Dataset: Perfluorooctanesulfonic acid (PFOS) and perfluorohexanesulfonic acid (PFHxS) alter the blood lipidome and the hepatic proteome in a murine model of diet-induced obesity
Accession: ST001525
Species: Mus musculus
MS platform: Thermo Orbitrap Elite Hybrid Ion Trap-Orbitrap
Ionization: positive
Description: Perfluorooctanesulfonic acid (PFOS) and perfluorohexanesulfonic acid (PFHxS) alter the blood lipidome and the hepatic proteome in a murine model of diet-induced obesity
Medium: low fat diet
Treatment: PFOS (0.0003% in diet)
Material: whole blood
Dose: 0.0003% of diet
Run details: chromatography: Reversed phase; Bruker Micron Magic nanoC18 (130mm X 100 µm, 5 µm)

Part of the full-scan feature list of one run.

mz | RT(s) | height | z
373.220 | 256 | 1.1e3 | -
483.076 | 256 | 1.1e3 | -
597.132 | 256 | 1.1e3 | -
508.084 | 256 | 9.8e2 | -
542.120 | 259 | 4.7e3 | -
617.137 | 259 | 1.1e3 | -
555.173 | 259 | 1.1e3 | -
612.180 | 263 | 1.3e4 | -
540.158 | 263 | 2.2e3 | -
356.280 | 263 | 9.4e2 | -
522.113 | 265 | 1.8e3 | -
624.236 | 265 | 1.7e3 | -
972.672 | 265 | 8.6e2 | -
727.819 | 265 | 8.4e2 | -
466.140 | 267 | 9.2e2 | -
433.047 | 267 | 8.2e2 | -
446.766 | 267 | 8.2e2 | -
371.315 | 268 | 4.5e3 | -
392.288 | 268 | 2.3e3 | -
359.240 | 268 | 9.2e2 | -
761.220 | 268 | 7.3e2 | -
541.121 | 270 | 1.2e4 | -
543.117 | 270 | 3.4e3 | -
476.199 | 271 | 1.1e3 | -
350.987 | 271 | 1.0e3 | -
615.139 | 273 | 3.6e3 | 1
409.114 | 273 | 7.9e2 | -
596.132 | 275 | 2.1e3 | -
681.228 | 275 | 7.5e2 | -
433.065 | 275 | 7.2e2 | -
393.297 | 276 | 6.8e3 | -
614.178 | 276 | 1.6e3 | -
372.319 | 276 | 1.2e3 | -
418.772 | 276 | 7.2e2 | -
598.129 | 278 | 9.2e2 | -
602.088 | 278 | 8.8e2 | -
551.217 | 278 | 7.9e2 | -
528.069 | 279 | 1.1e3 | -
732.774 | 279 | 9.5e2 | -
758.221 | 281 | 2.6e3 | -
481.154 | 282 | 1.3e3 | -
550.217 | 285 | 1.8e3 | -
601.087 | 287 | 1.8e3 | -
544.118 | 287 | 1.2e3 | -
698.255 | 287 | 8.6e2 | -
366.800 | 287 | 7.9e2 | -
684.203 | 288 | 1.1e4 | -
527.069 | 288 | 2.8e3 | -
759.222 | 288 | 1.8e3 | -
690.159 | 288 | 8.9e2 | -
1037.270 | 290 | 8.5e3 | 1
1072.307 | 290 | 8.4e3 | 1
1146.326 | 290 | 8.0e3 | 1
1112.289 | 290 | 7.8e3 | 1
834.220 | 290 | 7.1e3 | 1
1111.289 | 290 | 7.0e3 | -
963.252 | 290 | 6.8e3 | 1
924.270 | 290 | 6.8e3 | 1
998.288 | 290 | 6.7e3 | -
850.251 | 290 | 4.8e3 | -
1187.307 | 290 | 4.7e3 | -
1000.288 | 290 | 4.7e3 | 1
1220.345 | 290 | 4.1e3 | 1
889.232 | 290 | 3.8e3 | -
890.233 | 290 | 3.6e3 | 1
815.214 | 290 | 3.6e3 | 1
984.256 | 290 | 2.3e3 | -
852.251 | 290 | 1.9e3 | -
727.144 | 290 | 1.1e3 | -
702.213 | 290 | 1.1e3 | -
982.584 | 290 | 7.2e2 | -
644.718 | 295 | 3.5e3 | -
540.733 | 295 | 2.3e3 | -
518.751 | 295 | 1.1e3 | -
737.730 | 295 | 9.7e2 | -
646.713 | 295 | 8.6e2 | -
766.662 | 295 | 7.1e2 | -
686.199 | 297 | 3.8e3 | -
524.768 | 297 | 3.4e3 | -
502.787 | 297 | 1.9e3 | -
654.124 | 297 | 1.7e3 | -
660.682 | 297 | 1.6e3 | -
742.685 | 297 | 1.6e3 | -
637.093 | 297 | 1.3e3 | -
689.158 | 297 | 1.3e3 | -
476.003 | 297 | 1.0e3 | -
725.164 | 297 | 8.9e2 | -
875.181 | 297 | 8.8e2 | -
526.764 | 297 | 7.8e2 | -
555.698 | 297 | 7.2e2 | -
398.241 | 299 | 3.1e3 | 1
764.667 | 299 | 2.1e3 | -
622.736 | 299 | 1.4e3 | -
420.784 | 299 | 1.4e3 | -
653.142 | 299 | 1.3e3 | -
780.632 | 299 | 1.1e3 | -
595.137 | 299 | 9.4e2 | -
617.780 | 299 | 9.2e2 | -
638.700 | 299 | 8.7e2 | -
577.680 | 299 | 8.7e2 | -
